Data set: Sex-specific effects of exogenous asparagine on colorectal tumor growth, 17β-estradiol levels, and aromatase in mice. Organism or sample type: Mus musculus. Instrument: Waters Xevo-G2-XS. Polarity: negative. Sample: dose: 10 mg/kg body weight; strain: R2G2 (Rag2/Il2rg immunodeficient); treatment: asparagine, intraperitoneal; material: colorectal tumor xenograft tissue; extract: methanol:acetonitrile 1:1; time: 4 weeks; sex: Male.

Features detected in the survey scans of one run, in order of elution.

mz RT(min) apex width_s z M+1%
994.513 2.74 1.7e3 5 1 56
245.010 2.74 1.6e3 2 - -
1161.734 2.74 1.5e3 6 1 69
371.206 2.74 1.3e3 2 - -
835.349 2.75 8.8e2 2 - -
520.290 2.75 1.1e3 2 - -
801.678 2.75 9.5e2 11 - -
502.303 2.76 1.1e3 4 - -
925.674 2.76 2.0e3 7 1 41
502.311 2.76 1.5e3 4 - -
961.678 2.76 1.2e3 7 - -
997.022 2.76 1.1e3 3 - -
418.343 2.77 1.9e3 4 - -
982.339 2.77 1.0e3 5 - -
1104.352 2.77 9.6e2 8 - -
329.480 2.77 9.5e2 5 - -
764.671 2.77 8.7e2 2 - -
178.063 2.78 7.4e3 7 - -
180.060 2.78 2.6e3 7 - -
416.328 2.78 2.1e3 3 - -
1195.353 2.78 1.8e3 6 - -
800.672 2.78 1.6e3 12 - -
977.342 2.78 1.5e3 3 - -
908.013 2.78 1.1e3 3 - -
923.666 2.78 9.1e2 4 - -
853.667 2.78 9.1e2 8 - -
201.076 2.78 8.8e2 2 - -
202.108 2.78 3.8e3 4 - -
768.525 2.78 1.7e3 3 - -
873.669 2.78 1.4e3 7 - -
875.666 2.78 1.4e3 6 - -
1050.690 2.78 1.2e3 3 - -
971.509 2.78 1.2e3 7 - -
981.016 2.78 1.1e3 4 - -
947.013 2.78 1.1e3 3 - -
624.661 2.78 1.0e3 5 - -
697.990 2.78 1.0e3 3 - -
929.669 2.78 9.6e2 7 - -
770.570 2.78 9.3e2 3 - -
924.353 2.78 9.1e2 2 - -
202.105 2.79 3.7e3 3 - -
136.069 2.79 1.8e3 4 - -
909.340 2.79 1.4e3 7 - -
907.339 2.79 1.2e3 7 - -
1192.023 2.79 1.1e3 7 - -
980.344 2.79 1.1e3 7 - -
1196.026 2.79 1.1e3 6 - -
802.671 2.79 1.1e3 7 - -
409.983 2.79 1.1e3 3 - -
941.348 2.79 9.8e2 6 - -
1033.018 2.79 9.5e2 3 - -
834.678 2.79 9.4e2 7 - -
963.005 2.79 9.2e2 5 - -
1105.691 2.79 8.8e2 7 - -
980.676 2.79 3.4e3 7 1 31
927.008 2.79 2.1e3 7 - -
870.675 2.79 1.8e3 7 - -
1194.017 2.79 1.5e3 5 - -
942.681 2.79 1.5e3 7 - -
1194.685 2.79 1.5e3 6 - -
193.977 2.79 1.5e3 7 - -
946.672 2.79 1.4e3 7 3 90
515.990 2.79 1.4e3 7 - -
1018.012 2.79 1.1e3 6 - -
964.343 2.79 9.9e2 4 - -
445.318 2.79 9.6e2 3 - -
961.012 2.79 9.3e2 4 - -
279.232 2.80 4.0e3 4 - -
980.012 2.80 3.4e3 7 - -
767.578 2.80 2.2e3 6 - -
945.006 2.80 2.2e3 6 - -
462.989 2.80 1.6e3 6 - -
1054.007 2.80 1.5e3 6 - -
623.996 2.80 1.5e3 6 - -
1193.351 2.80 1.4e3 4 - -
1014.016 2.80 1.3e3 6 - -
1192.690 2.80 1.3e3 7 - -
765.334 2.80 1.2e3 5 - -
356.982 2.80 1.2e3 6 - -
1184.523 2.80 1.2e3 5 - -
515.996 2.80 1.2e3 3 - -
1158.023 2.80 1.1e3 6 - -
963.014 2.80 1.0e3 5 - -
767.995 2.80 9.4e2 6 - -
621.995 2.80 9.3e2 5 - -
679.667 2.80 9.0e2 2 - -
797.651 2.80 6.4e3 7 1 52
458.303 2.80 4.0e3 3 1 27
872.674 2.80 3.9e3 7 - -
795.635 2.80 3.7e3 6 1 54
693.333 2.80 2.8e3 6 1 25
494.279 2.80 2.7e3 3 - -
982.011 2.80 2.5e3 5 1 33
1050.017 2.80 2.2e3 6 - -
926.343 2.80 2.0e3 7 - -
942.013 2.80 2.0e3 6 - -
701.400 2.80 1.8e3 7 1 48
1016.013 2.80 1.7e3 6 - -
678.327 2.80 1.5e3 5 - -
998.015 2.80 1.5e3 6 - -
676.330 2.80 1.5e3 7 - -
785.001 2.80 1.5e3 6 - -
858.678 2.80 1.2e3 4 1 78
1192.023 2.80 1.1e3 7 - -
840.666 2.80 1.1e3 5 - -
315.173 2.80 1.0e3 3 - -
873.005 2.80 1.0e3 7 - -
911.338 2.80 1.0e3 4 - -
979.345 2.81 3.2e3 7 - -
836.671 2.81 2.5e3 6 - -
697.326 2.81 2.0e3 6 - -
1051.348 2.81 1.6e3 6 1 38
658.661 2.81 1.6e3 6 - -
1015.347 2.81 1.6e3 7 - -
876.003 2.81 1.6e3 7 - -
769.618 2.81 1.5e3 6 - -
642.327 2.81 1.4e3 6 - -
855.657 2.81 1.4e3 3 1 52
660.660 2.81 1.4e3 6 - -
1017.339 2.81 1.3e3 7 - -
731.332 2.81 1.3e3 4 - -
1103.021 2.81 1.1e3 5 - -
1106.027 2.81 1.1e3 3 - -
1012.763 2.81 1.0e3 5 - -
1196.683 2.81 1.0e3 7 - -
605.662 2.81 1.0e3 3 - -
606.332 2.81 1.0e3 4 - -
835.655 2.81 9.2e2 3 - -
674.998 2.81 9.1e2 6 - -
206.081 2.81 8.9e2 1 - -
639.666 2.81 8.8e2 4 - -
838.002 2.81 3.6e3 7 1 49
694.664 2.81 3.6e3 6 1 25
874.004 2.81 3.2e3 7 - -
978.008 2.81 2.1e3 7 - -
677.662 2.81 1.6e3 6 - -
140.974 2.81 1.5e3 7 - -
908.672 2.81 1.5e3 7 - -
355.982 2.81 1.4e3 6 - -
908.001 2.81 1.4e3 4 - -
977.351 2.81 1.4e3 6 - -
981.005 2.81 1.4e3 4 - -
499.658 2.81 1.3e3 6 - -
729.335 2.81 1.2e3 3 - -
641.663 2.81 1.2e3 6 - -
657.331 2.81 1.2e3 6 - -
1185.524 2.81 1.1e3 5 2 87
924.338 2.81 1.1e3 2 - -
481.320 2.81 1.1e3 6 - -
497.657 2.81 1.0e3 6 - -
692.000 2.81 1.0e3 7 - -
801.998 2.81 9.4e2 5 - -
748.331 2.81 9.3e2 5 - -
1080.510 2.81 9.0e2 4 - -
819.611 2.82 3.4e3 5 1 60
390.313 2.82 2.9e3 3 - -
874.669 2.82 2.9e3 7 - -
978.680 2.82 2.6e3 6 - -
945.341 2.82 2.1e3 7 1 32
982.676 2.82 2.1e3 7 - -
871.342 2.82 2.0e3 7 3 92
195.974 2.82 1.9e3 3 - -
659.329 2.82 1.8e3 6 - -
474.274 2.82 1.7e3 4 - -
925.009 2.82 1.5e3 7 - -
943.510 2.82 1.4e3 4 - -
1196.015 2.82 1.2e3 3 - -
837.504 2.82 1.2e3 4 - -
640.995 2.82 1.2e3 7 - -
962.343 2.82 1.1e3 5 - -
972.511 2.82 1.1e3 7 1 72
767.331 2.82 1.0e3 6 - -
843.609 2.82 9.4e2 3 - -
445.329 2.82 9.2e2 2 - -
891.009 2.82 9.1e2 5 - -
836.511 2.82 8.9e2 4 - -
906.676 2.82 8.8e2 7 - -
836.005 2.82 2.6e3 6 1 70
822.629 2.82 1.9e3 7 - -
692.667 2.82 1.9e3 6 - -
823.634 2.82 1.8e3 9 - -
730.003 2.82 1.7e3 6 1 45
783.003 2.82 1.5e3 6 - -
1016.676 2.82 1.5e3 7 - -
1078.510 2.82 1.4e3 2 2 88
876.668 2.82 1.3e3 7 - -
657.998 2.82 1.3e3 6 - -
604.996 2.82 1.3e3 5 - -
1014.674 2.82 1.2e3 4 - -
783.670 2.82 1.1e3 6 - -
765.999 2.82 1.1e3 5 - -
1104.516 2.82 1.1e3 5 2 159
392.311 2.82 1.0e3 3 - -
1000.011 2.82 1.0e3 6 - -
640.332 2.82 1.0e3 7 - -
870.009 2.82 1.0e3 7 - -
1183.526 2.82 9.9e2 3 2 79
802.006 2.82 9.7e2 5 - -
970.510 2.82 9.7e2 7 2 75
679.656 2.82 8.9e2 2 - -
432.287 2.83 5.1e3 3 1 28
695.331 2.83 3.4e3 7 1 19
693.998 2.83 3.1e3 6 - -
981.344 2.83 3.0e3 7 - -
872.008 2.83 2.8e3 7 - -
1052.013 2.83 2.6e3 6 1 49
838.669 2.83 2.4e3 7 1 26
840.000 2.83 2.0e3 6 - -
676.996 2.83 1.9e3 6 - -
875.335 2.83 1.8e3 7 - -
659.994 2.83 1.7e3 6 - -
943.010 2.83 1.7e3 6 3 97
1194.027 2.83 1.6e3 4 - -
944.509 2.83 1.6e3 5 - -
498.989 2.83 1.5e3 5 - -
766.665 2.83 1.5e3 4 - -
997.014 2.83 1.4e3 2 - -
1079.511 2.83 1.3e3 5 2 94
1103.024 2.83 1.3e3 2 1 96
730.671 2.83 1.3e3 3 - -
784.333 2.83 1.3e3 6 - -
697.994 2.83 1.3e3 3 - -
948.006 2.83 1.3e3 6 - -
409.985 2.83 1.2e3 2 - -
929.007 2.83 1.2e3 7 - -
910.668 2.83 1.2e3 7 - -
909.998 2.83 1.2e3 2 - -
354.982 2.83 1.2e3 3 - -
517.989 2.83 1.2e3 6 - -
605.654 2.83 1.1e3 5 - -
838.502 2.83 1.1e3 4 2 160
517.325 2.83 1.1e3 7 - -
1076.022 2.83 1.1e3 3 2 96
1010.267 2.83 1.0e3 4 2 116
1106.520 2.83 1.0e3 5 2 136
924.348 2.83 9.9e2 2 - -
801.336 2.83 9.8e2 7 - -
1051.524 2.83 9.7e2 3 - -
329.483 2.83 9.6e2 1 - -
642.993 2.83 9.6e2 6 - -
996.012 2.83 9.6e2 8 - -
979.668 2.83 9.3e2 4 - -
1185.021 2.83 9.2e2 4 1 106
1001.001 2.83 9.2e2 5 - -
732.664 2.83 9.0e2 5 - -
516.661 2.83 8.8e2 3 - -
1052.512 2.83 8.8e2 4 2 145
1013.758 2.83 8.8e2 3 - -
944.010 2.83 3.6e3 6 - -
946.006 2.83 3.3e3 6 - -
695.997 2.83 3.3e3 6 - -
873.338 2.83 3.0e3 7 - -
837.338 2.83 2.7e3 7 - -
468.263 2.83 2.4e3 3 - -
982.002 2.83 2.3e3 2 - -
839.334 2.83 2.1e3 6 - -
945.507 2.83 1.6e3 4 1 67
1050.680 2.83 1.6e3 6 1 43
1053.345 2.83 1.5e3 6 - -
678.991 2.83 1.1e3 2 - -
623.330 2.83 1.1e3 6 - -
1065.266 2.83 1.0e3 2 1 75
1013.347 2.83 9.1e2 2 - -
872.339 2.83 8.8e2 6 - -
821.624 2.84 3.6e3 8 - -
852.657 2.84 1.1e3 4 - -
785.670 2.84 1.0e3 3 - -
824.641 2.84 9.9e2 5 - -
196.027 2.85 9.7e3 2 - -
243.059 2.85 9.0e3 5 - -
253.215 2.85 5.2e3 5 1 17
711.519 2.85 3.6e3 3 1 43
251.076 2.85 3.1e3 4 - -
793.585 2.85 2.3e3 2 - -
791.579 2.85 1.7e3 5 - -
172.096 2.85 4.7e3 2 - -
211.096 2.85 4.1e3 2 - -
251.079 2.85 3.2e3 3 - -
386.210 2.85 3.1e3 4 - -
406.271 2.85 2.9e3 4 1 20
204.066 2.85 2.5e3 1 - -
300.038 2.85 2.4e3 2 - -
661.526 2.85 2.4e3 3 1 39
329.084 2.85 1.8e3 3 - -
145.012 2.85 1.5e3 4 - -
239.091 2.85 1.4e3 1 - -
373.056 2.85 1.1e3 2 - -
124.986 2.85 1.1e3 3 - -
136.032 2.85 1.1e3 2 - -
315.173 2.85 9.7e2 2 - -
115.002 2.85 9.2e2 3 - -
92.024 2.85 8.9e2 2 - -
137.033 2.85 8.8e2 3 - -
226.010 2.86 9.4e3 3 - -
208.985 2.86 9.0e3 3 1 7
161.007 2.86 7.3e3 4 - -
228.006 2.86 5.1e3 3 - -
129.018 2.86 4.9e3 3 - -
765.564 2.86 3.8e3 5 - -
122.974 2.86 3.3e3 3 - -
99.007 2.86 3.2e3 3 - -
214.995 2.86 3.2e3 8 - -
190.034 2.86 2.7e3 3 - -
855.658 2.86 2.5e3 4 1 54
766.557 2.86 2.4e3 5 - -
134.893 2.86 2.3e3 6 - -
112.986 2.86 2.0e3 3 - -
196.984 2.86 1.9e3 7 - -
245.010 2.86 1.9e3 3 - -
721.544 2.86 1.8e3 6 - -
111.008 2.86 1.8e3 2 - -
202.107 2.86 1.7e3 3 - -
147.028 2.86 1.7e3 3 - -
771.633 2.86 1.7e3 6 1 53
442.246 2.86 1.4e3 3 - -
216.993 2.86 1.3e3 2 - -
773.574 2.86 1.3e3 3 - -
1114.746 2.86 1.0e3 1 1 53
136.890 2.86 9.4e2 3 - -
160.024 2.86 9.3e2 6 - -
857.672 2.86 6.4e3 6 1 53
775.596 2.86 2.3e3 4 1 58
715.575 2.86 2.3e3 3 - -
831.653 2.86 1.8e3 4 1 54
869.670 2.86 1.3e3 5 1 57
803.624 2.86 1.2e3 5 - -
574.420 2.86 1.2e3 4 - -
871.688 2.87 4.3e3 6 1 53
873.700 2.87 2.2e3 7 1 45
789.606 2.87 2.0e3 4 - -
795.492 2.87 2.0e3 4 - -
673.365 2.87 1.5e3 3 - -
829.636 2.87 1.0e3 5 - -
787.591 2.87 9.0e2 3 1 55
158.117 2.87 8.9e2 3 - -
1002.611 2.87 8.8e2 3 - -
1004.632 2.87 5.5e3 3 1 55
797.489 2.87 1.6e3 4 - -
751.575 2.87 1.3e3 2 - -
444.332 2.87 1.2e3 6 - -
224.066 2.87 9.7e2 4 - -
144.101 2.88 2.4e3 4 - -
548.405 2.88 1.3e3 5 1 26
273.206 2.88 9.0e2 2 - -
326.110 2.89 7.9e3 5 1 15
220.062 2.89 4.2e3 3 - -
188.091 2.89 2.0e3 3 - -
326.303 2.89 1.5e3 3 1 27
103.039 2.89 1.5e3 10 - -
430.317 2.89 1.2e3 2 - -
837.594 2.89 1.1e3 4 1 54
1028.678 2.89 1.0e3 3 1 59
1118.874 2.89 9.0e2 2 1 88
747.842 2.89 2.0e3 2 - -
898.579 2.89 1.3e3 5 - -
564.315 2.89 9.3e2 2 - -
370.291 2.89 9.2e2 3 - -
546.392 2.90 7.9e3 5 1 31
764.554 2.90 5.4e3 4 - -
895.578 2.90 5.3e3 3 1 60
225.183 2.90 3.7e3 4 1 21
192.065 2.90 2.3e3 3 - -
1014.658 2.90 1.1e3 3 1 68
953.536 2.90 8.8e2 4 - -
544.376 2.91 1.3e3 4 1 44
616.468 2.91 1.0e3 5 - -
157.035 2.91 6.2e3 5 - -
1053.618 2.91 1.2e3 2 - -
460.109 2.91 9.9e2 5 - -
742.536 2.92 2.3e3 5 1 49
114.029 2.92 1.7e3 5 - -
830.594 2.92 1.0e3 6 - -
719.532 2.92 9.4e3 3 1 41
733.548 2.92 7.2e3 3 1 40
659.511 2.92 6.2e3 3 1 38
243.059 2.92 3.7e3 6 - -
709.505 2.92 2.5e3 3 1 39
520.375 2.92 1.8e3 5 1 31
351.056 2.93 1.1e3 4 - -
518.360 2.93 6.7e3 3 1 34
717.517 2.93 2.8e3 3 1 53
804.575 2.93 2.3e3 9 1 56
552.364 2.93 1.5e3 3 1 32
657.494 2.93 1.4e3 3 1 53
904.604 2.93 9.4e2 5 - -
722.517 2.93 8.8e2 3 - -
181.048 2.94 4.0e3 3 1 10
731.531 2.94 1.8e3 3 - -
894.572 2.94 1.1e3 5 - -
492.345 2.94 6.8e3 3 1 28
248.971 2.94 6.3e3 21 - -
818.587 2.94 1.7e3 9 - -
212.223 2.94 1.5e3 20 - -
516.342 2.94 1.2e3 3 1 31
564.367 2.95 2.6e3 3 1 37
920.626 2.95 1.6e3 4 1 55
550.351 2.95 3.5e3 3 1 35
582.372 2.95 2.3e3 2 - -
906.616 2.95 2.2e3 5 - -
778.557 2.95 1.2e3 7 - -
